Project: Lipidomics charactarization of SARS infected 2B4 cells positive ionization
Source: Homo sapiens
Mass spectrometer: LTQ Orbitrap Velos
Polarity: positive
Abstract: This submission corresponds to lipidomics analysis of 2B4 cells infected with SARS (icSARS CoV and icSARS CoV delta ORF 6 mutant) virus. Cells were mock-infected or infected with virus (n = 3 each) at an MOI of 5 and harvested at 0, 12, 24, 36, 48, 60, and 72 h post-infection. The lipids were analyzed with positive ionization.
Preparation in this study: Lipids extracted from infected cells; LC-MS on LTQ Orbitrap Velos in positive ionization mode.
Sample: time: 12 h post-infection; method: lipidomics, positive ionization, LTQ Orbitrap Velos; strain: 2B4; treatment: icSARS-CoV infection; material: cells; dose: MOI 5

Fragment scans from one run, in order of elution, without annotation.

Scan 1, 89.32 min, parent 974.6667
very strong (>60%) | 655.725; 957.878
strong (25-60%) | 627.553
medium (5-25%) | 303.174; 321.317; 341.335; 366.067; 374.034; 492.345; 539.526; 547.610; 568.397; 577.457; 592.693; 629.529; 674.721; 701.970; 703.941; 717.674; 780.698; 784.604; 838.365; 843.539; 856.606; 860.371; 889.741; 890.395; 898.879; 906.154; 914.666; 924.180; 939.742

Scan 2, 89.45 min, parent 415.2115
very strong (>60%) | 119.052
strong (25-60%) | 295.151
medium (5-25%) | 127.023; 132.992; 277.065; 279.160; 397.286
weak (<5%) | 91.066; 297.187

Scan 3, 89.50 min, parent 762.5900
very strong (>60%) | 184.028
strong (25-60%) | 577.585
medium (5-25%) | 185.018; 185.999; 378.383
weak (<5%) | 385.354; 478.319; 621.701; 645.129; 719.500; 727.586; 744.601; 745.630; 746.534

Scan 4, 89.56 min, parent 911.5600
very strong (>60%) | 651.580
strong (25-60%) | 283.069
medium (5-25%) | 629.684; 650.562
weak (<5%) | 627.502; 649.717; 669.636

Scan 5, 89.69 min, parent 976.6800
very strong (>60%) | 845.624
strong (25-60%) | 859.466; 958.781
medium (5-25%) | 293.326; 354.773; 510.725; 577.668; 591.622; 610.548; 628.476; 629.752; 646.537; 679.692; 684.530; 705.762; 755.890; 795.357; 839.762; 861.061; 900.662; 934.765; 943.249; 959.816
weak (<5%) | 373.956; 844.505; 889.609; 965.092

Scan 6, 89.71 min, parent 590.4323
very strong (>60%) | 573.375
medium (5-25%) | 530.575; 555.639
weak (<5%) | 238.251; 251.274; 307.193; 313.147; 322.947; 333.392; 345.162; 365.330; 430.881; 445.249; 503.228; 539.564; 554.646; 582.077

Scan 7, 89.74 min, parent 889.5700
very strong (>60%) | 629.685; 758.641
strong (25-60%) | 605.600; 607.673; 804.660
medium (5-25%) | 282.990; 287.019; 339.380; 342.208; 417.110; 487.366; 505.184; 569.570; 571.568; 588.801; 592.679; 603.694; 606.538; 618.653; 623.392; 627.447; 628.671; 633.631; 635.633; 647.742; 690.747; 705.737; 706.777; 769.608; 772.678; 774.604; 788.728; 816.691; 837.918; 871.618; 872.701

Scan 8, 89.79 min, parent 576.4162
very strong (>60%) | 558.387; 559.333
strong (25-60%) | 237.189; 475.386
medium (5-25%) | 136.139; 139.126; 168.044; 193.969; 219.275; 221.150; 236.233; 238.148; 240.257; 241.251; 247.273; 263.150; 264.324; 265.268; 266.261; 307.281; 314.334; 320.148; 339.366; 340.265; 377.389; 432.346; 491.955; 494.263; 499.007; 517.120; 521.280; 532.494; 533.290; 535.334; 547.510; 567.909

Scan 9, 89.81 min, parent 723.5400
very strong (>60%) | 599.543
medium (5-25%) | 360.286; 364.344; 365.249; 577.576; 625.614; 664.600; 705.469; 706.630; 714.403
weak (<5%) | 184.200; 200.106; 249.294; 270.167; 285.171; 309.214; 336.363; 341.390; 386.455; 396.215; 451.328; 519.322; 537.702; 597.367; 629.266; 679.497

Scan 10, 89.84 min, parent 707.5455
very strong (>60%) | 184.011
medium (5-25%) | 185.077; 561.581; 592.546; 670.130; 689.695
weak (<5%) | 213.009; 254.274; 409.035; 454.217; 493.598; 495.767; 520.499; 533.580; 541.516; 550.394; 552.777; 553.549; 558.673; 580.420; 583.403; 609.536; 625.929; 651.626; 690.609

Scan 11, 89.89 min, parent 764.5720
very strong (>60%) | 623.610
strong (25-60%) | 183.976; 579.670; 746.732
medium (5-25%) | 185.057; 378.281; 475.339; 478.359; 493.426; 495.372; 507.493; 521.519; 578.551; 680.194; 705.503; 729.778; 747.681; 756.258
weak (<5%) | 261.272; 271.235; 376.293; 387.205; 404.360; 454.498; 457.254; 465.561; 467.389; 501.313; 510.506; 519.535; 564.023; 629.552; 634.443; 648.749; 704.402; 754.928

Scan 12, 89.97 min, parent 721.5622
very strong (>60%) | 184.039; 595.423; 606.496
strong (25-60%) | 597.596; 661.558; 704.466
medium (5-25%) | 149.067; 185.098; 379.750; 393.142; 469.223; 527.280; 615.791; 623.530; 658.640; 677.526; 679.850; 691.516; 703.653
weak (<5%) | 166.057; 239.113; 335.158; 353.093; 430.329; 437.262; 446.194; 467.344; 483.239; 501.136; 580.905; 596.054; 622.442; 648.636; 650.313; 676.620; 705.759

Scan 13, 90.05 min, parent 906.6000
very strong (>60%) | 605.553; 821.669
strong (25-60%) | 606.702; 646.637; 888.702; 889.892
medium (5-25%) | 183.989; 233.126; 283.062; 286.939; 288.247; 309.218; 549.711; 577.756; 579.796; 607.718; 624.480; 626.733; 633.788; 635.791; 647.612; 649.433; 664.526; 694.648; 713.028; 721.799; 747.767; 766.870; 824.532; 847.702; 863.158; 879.353; 891.305
weak (<5%) | 598.229; 632.772; 645.508

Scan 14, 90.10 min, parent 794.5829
very strong (>60%) | 523.542; 653.642
strong (25-60%) | 184.027; 521.582; 549.618; 735.587
medium (5-25%) | 199.169; 433.208; 438.255; 457.377; 464.721; 482.182; 495.545; 507.583; 535.645; 550.608; 551.576; 577.634; 605.679; 736.675; 776.828; 777.613
weak (<5%) | 397.344; 459.215; 463.299; 466.117; 467.532; 486.562; 509.341; 556.656; 561.539; 612.047; 625.715; 636.009; 677.664; 679.724
